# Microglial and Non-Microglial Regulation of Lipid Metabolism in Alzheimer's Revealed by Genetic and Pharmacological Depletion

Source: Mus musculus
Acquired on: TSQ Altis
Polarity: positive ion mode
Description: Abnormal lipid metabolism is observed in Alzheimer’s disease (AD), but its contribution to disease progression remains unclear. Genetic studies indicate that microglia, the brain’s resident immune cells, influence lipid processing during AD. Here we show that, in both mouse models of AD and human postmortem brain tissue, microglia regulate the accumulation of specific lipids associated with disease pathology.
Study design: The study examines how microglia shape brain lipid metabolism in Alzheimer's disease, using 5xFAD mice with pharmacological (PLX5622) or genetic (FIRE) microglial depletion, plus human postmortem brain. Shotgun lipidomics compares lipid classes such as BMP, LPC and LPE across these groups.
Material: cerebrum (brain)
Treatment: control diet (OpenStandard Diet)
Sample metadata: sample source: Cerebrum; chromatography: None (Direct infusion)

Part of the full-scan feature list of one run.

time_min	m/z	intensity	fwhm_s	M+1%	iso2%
1.18	901.3	1.8e5	6	-	-
1.18	991.3	1.6e5	13	-	-
1.18	664.5	1.6e5	14	-	-
1.19	889.9	1.8e5	10	-	-
1.19	903.1	1.4e5	8	-	-
1.20	857.7	2.2e5	8	-	-
1.20	972.7	2.0e5	9	69	-
1.20	990.8	2.0e5	26	-	-
1.20	947.2	1.9e5	8	-	-
1.20	964.8	1.7e5	10	-	-
1.22	601.4	2.8e5	57	-	-
1.22	983.2	2.0e5	10	-	-
1.22	684.9	1.5e5	10	-	-
1.23	748.9	6.6e5	9	-	-
1.23	969.3	2.6e5	6	-	-
1.23	689.2	2.5e5	11	-	-
1.23	719.2	2.1e5	14	-	-
1.23	986.4	1.9e5	27	87	-
1.23	655.2	1.8e5	15	-	-
1.23	666.5	1.7e5	34	-	-
1.23	627.1	1.6e5	15	-	-
1.24	970.2	2.6e5	13	95	-
1.24	733.2	2.5e5	14	-	-
1.24	929.5	2.2e5	38	-	-
1.24	648.5	2.0e5	30	-	-
1.24	943.3	2.0e5	10	-	-
1.24	913.0	2.0e5	6	-	-
1.24	637.1	2.0e5	19	-	-
1.24	992.8	2.0e5	16	-	-
1.24	961.1	1.7e5	4	95	-
1.24	615.1	1.7e5	10	-	-
1.26	625.0	2.9e5	6	-	-
1.26	892.6	2.1e5	17	-	-
1.26	976.2	1.9e5	9	-	-
1.26	979.4	1.7e5	11	-	-
1.26	634.7	1.6e5	10	-	-
1.27	938.3	2.0e5	10	-	-
1.27	965.3	1.9e5	42	-	-
1.27	999.4	1.9e5	12	-	-
1.27	906.9	1.8e5	26	-	-
1.27	686.2	1.6e5	6	-	-
1.28	826.4	3.2e5	10	-	-
1.28	721.2	3.0e5	10	-	-
1.28	629.2	2.8e5	14	51	-
1.28	667.5	2.5e5	20	-	-
1.28	968.9	2.5e5	34	86	-
1.28	958.2	2.4e5	6	69	-
1.28	985.4	2.1e5	24	-	-
1.28	883.5	2.1e5	12	-	-
1.28	638.8	2.1e5	23	-	-
1.28	952.5	1.9e5	24	-	-
1.28	646.0	1.8e5	10	-	-
1.28	668.1	1.6e5	10	-	-
1.28	642.0	1.4e5	18	-	-
1.30	732.0	3.1e5	9	-	-
1.30	829.4	2.8e5	8	-	-
1.30	707.1	2.3e5	6	-	-
1.30	994.3	2.1e5	28	-	-
1.30	887.4	1.8e5	8	-	-
1.30	940.7	1.7e5	14	-	-
1.30	861.2	1.2e5	9	-	-
1.31	912.6	2.3e5	6	-	-
1.31	943.7	2.2e5	63	-	-
1.31	727.9	2.1e5	19	-	-
1.31	637.6	1.9e5	21	-	-
1.31	611.6	1.8e5	26	-	-
1.31	977.7	1.8e5	77	-	-
1.31	633.9	1.6e5	7	-	-
1.31	665.0	1.5e5	9	-	-
1.31	666.0	1.4e5	13	-	-
1.32	974.9	2.2e5	14	80	-
1.32	719.6	2.1e5	14	-	-
1.32	883.8	2.0e5	39	-	-
1.32	910.9	1.9e5	10	-	-
1.32	940.2	1.9e5	26	-	-
1.32	951.1	1.7e5	17	-	-
1.32	621.7	1.6e5	12	-	-
1.32	643.1	1.4e5	21	-	-
1.34	865.2	2.5e5	6	-	-
1.34	942.0	2.0e5	14	-	-
1.34	908.8	1.8e5	14	-	-
1.34	644.7	1.7e5	18	-	-
1.34	664.3	1.7e5	11	-	-
1.34	647.9	1.7e5	3	-	-
1.34	619.9	1.6e5	9	-	-
1.35	898.2	2.1e5	22	-	-
1.35	953.4	1.9e5	29	-	-
1.35	903.3	1.8e5	10	-	-
1.35	955.3	1.5e5	8	-	-
1.36	884.9	2.3e5	19	-	-
1.36	956.4	2.1e5	36	-	-
1.36	939.0	1.9e5	18	-	-
1.36	685.9	1.8e5	6	-	-
1.36	934.3	1.8e5	26	-	-
1.36	962.9	1.7e5	14	-	-
1.36	662.0	1.7e5	10	-	-
1.36	617.0	1.6e5	34	-	-
1.38	844.8	3.5e5	6	-	-
1.38	688.9	2.8e5	16	-	-
1.38	894.9	2.3e5	6	-	-
